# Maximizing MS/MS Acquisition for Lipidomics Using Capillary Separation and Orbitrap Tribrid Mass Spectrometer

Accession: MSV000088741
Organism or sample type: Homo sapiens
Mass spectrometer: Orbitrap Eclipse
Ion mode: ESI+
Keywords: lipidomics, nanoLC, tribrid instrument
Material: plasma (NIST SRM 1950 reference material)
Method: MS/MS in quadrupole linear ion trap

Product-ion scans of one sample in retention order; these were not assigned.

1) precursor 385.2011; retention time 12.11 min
{"data": [[335.1390, 4], [313.0020, 4], [299.0320, 20], [295.1840, 10], [281.0330, 4], [239.0350, 39], [227.0741, 11], [224.9881, 84], [221.1071, 33], [167.0180, 14], [148.9940, 16], [123.0090, 5], [119.1200, 100], [98.9370, 8], [91.0900, 14], [73.0140, 13]]}

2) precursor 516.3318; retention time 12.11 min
{"data": [[500.3321, 4], [135.1110, 4], [119.8750, 6], [104.0500, 20], [103.1300, 46], [102.1291, 100], [88.0590, 5], [86.0640, 10], [85.0450, 5], [61.9230, 7]]}

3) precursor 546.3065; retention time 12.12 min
{"data": [[528.2310, 5], [460.2490, 5], [415.2340, 5], [201.9510, 4], [135.0611, 18], [132.0970, 67], [123.0850, 4], [119.1311, 100], [114.1330, 13], [102.0680, 5], [90.0421, 22], [88.0760, 31]]}

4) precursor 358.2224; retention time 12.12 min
{"data": [[269.0920, 15], [225.1510, 5], [191.1100, 83], [161.1320, 14], [135.0611, 11], [98.9781, 100], [54.9691, 6]]}

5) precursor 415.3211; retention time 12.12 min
{"data": [[135.1570, 48], [133.1781, 27], [129.1220, 4], [118.8600, 100]]}

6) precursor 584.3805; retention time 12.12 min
{"data": [[567.6070, 9], [543.2281, 12], [523.1971, 13], [514.2460, 19], [485.3581, 24], [437.6610, 9], [437.2141, 36], [435.1111, 11], [399.0590, 11], [385.1090, 21], [371.3271, 24], [338.7750, 8], [329.1240, 12], [324.0570, 19], [298.0120, 10], [294.9810, 9], [285.2491, 21], [284.2050, 100], [266.2580, 9], [228.1650, 11], [216.2200, 22], [202.1830, 53], [183.9570, 25], [170.0831, 17], [166.9751, 21], [165.9661, 10], [153.9750, 17], [142.9920, 9], [138.0430, 9], [137.0270, 16], [135.9520, 12], [133.1120, 14], [123.1270, 57], [102.0500, 68], [84.0220, 17], [80.9501, 12]]}

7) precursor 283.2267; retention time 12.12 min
{"data": [[142.0390, 100], [119.0270, 10], [88.0881, 38], [54.9370, 11]]}

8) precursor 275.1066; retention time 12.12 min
{"data": [[257.1740, 40], [239.1171, 10], [231.2250, 7], [229.2231, 15], [219.2411, 7], [218.8650, 8], [217.2211, 15], [201.1010, 12], [199.0581, 9], [197.1300, 68], [187.0671, 13], [175.0581, 11], [173.0780, 8], [169.1420, 7], [159.0630, 14], [151.1840, 9], [149.1110, 12], [144.9640, 7], [135.0430, 8], [123.0780, 9], [120.9560, 12], [119.0181, 9], [109.0250, 8], [107.0610, 18], [106.1251, 8], [104.9990, 100], [97.0790, 7], [95.0060, 20], [89.0661, 11], [87.9600, 8], [85.1150, 11], [83.0800, 8], [81.0101, 13], [70.9740, 8], [56.9830, 19], [54.9761, 7]]}

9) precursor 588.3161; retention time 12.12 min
{"data": [[575.5170, 6], [574.6020, 6], [570.1080, 7], [553.3610, 21], [530.6730, 6], [473.8181, 4], [399.7860, 4], [399.2541, 60], [383.4060, 9], [383.0660, 23], [381.2180, 24], [380.0311, 5], [374.2540, 4], [356.2951, 7], [227.1281, 34], [209.2201, 4], [201.9571, 5], [200.9760, 4], [188.8830, 7], [184.1670, 6], [174.0760, 100], [173.0870, 43], [172.1701, 11], [171.0620, 19], [155.0171, 8], [135.0330, 6], [133.0150, 14], [130.8771, 4], [125.0960, 8], [123.1231, 9], [118.9931, 28], [109.1480, 5], [102.0040, 8], [94.9420, 6], [89.0091, 6], [87.9781, 4]]}

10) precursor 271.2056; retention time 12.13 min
{"data": [[253.1241, 63], [235.0570, 19], [229.1390, 53], [215.1170, 43], [210.8990, 37], [197.2171, 60], [183.0441, 20], [173.1371, 37], [169.0820, 32], [165.1510, 24], [158.9130, 35], [155.0360, 44], [151.1280, 28], [147.0430, 34], [142.0100, 87], [137.0280, 26], [133.1091, 22], [130.1320, 30], [123.0420, 51], [121.1320, 39], [110.9940, 27], [109.0130, 94], [107.0760, 24], [99.0800, 25], [97.0180, 46], [95.0571, 87], [93.1030, 31], [87.9840, 52], [85.0341, 36], [83.1100, 59], [81.0361, 54], [70.9390, 38], [68.9580, 55], [66.9731, 23], [56.9620, 100], [54.9501, 55]]}

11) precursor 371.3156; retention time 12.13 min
{"data": [[357.0060, 31], [355.8470, 9], [355.1340, 52], [313.2110, 9], [303.0201, 17], [302.0320, 9], [301.1211, 15], [287.0280, 100], [286.0311, 15], [284.9081, 32], [271.1760, 11], [187.2060, 12], [175.0870, 10], [170.9390, 8], [169.0811, 9], [164.9181, 9], [150.9610, 10], [149.1020, 12], [147.0000, 12], [130.0601, 13], [129.0750, 30], [123.1331, 14], [112.0490, 14], [111.0270, 24], [102.1420, 12], [101.0250, 12], [93.0881, 15], [92.0251, 9], [91.0050, 54], [87.9970, 15], [83.0690, 12], [74.9841, 12], [73.9850, 8], [72.9870, 71], [71.0750, 10], [56.9500, 19]]}

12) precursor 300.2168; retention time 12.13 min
{"data": [[285.0090, 25], [283.2831, 77], [282.9480, 69], [259.8551, 26], [255.0611, 58], [241.9900, 100], [240.8490, 26], [240.2820, 39], [239.9480, 19], [227.2420, 28], [217.1161, 23], [216.1910, 20], [214.9050, 29], [201.1640, 19], [199.1071, 18], [195.1990, 20], [188.9800, 35], [173.1490, 36], [164.8920, 27], [161.0890, 21], [158.9810, 56], [149.0251, 18], [135.0771, 18], [133.0700, 45], [122.9861, 51], [109.0740, 34], [101.0570, 33], [94.9831, 43], [87.0100, 30], [85.9780, 56], [84.9940, 30], [83.0761, 32], [81.0840, 22], [70.9630, 31], [69.0561, 27], [57.9241, 22]]}
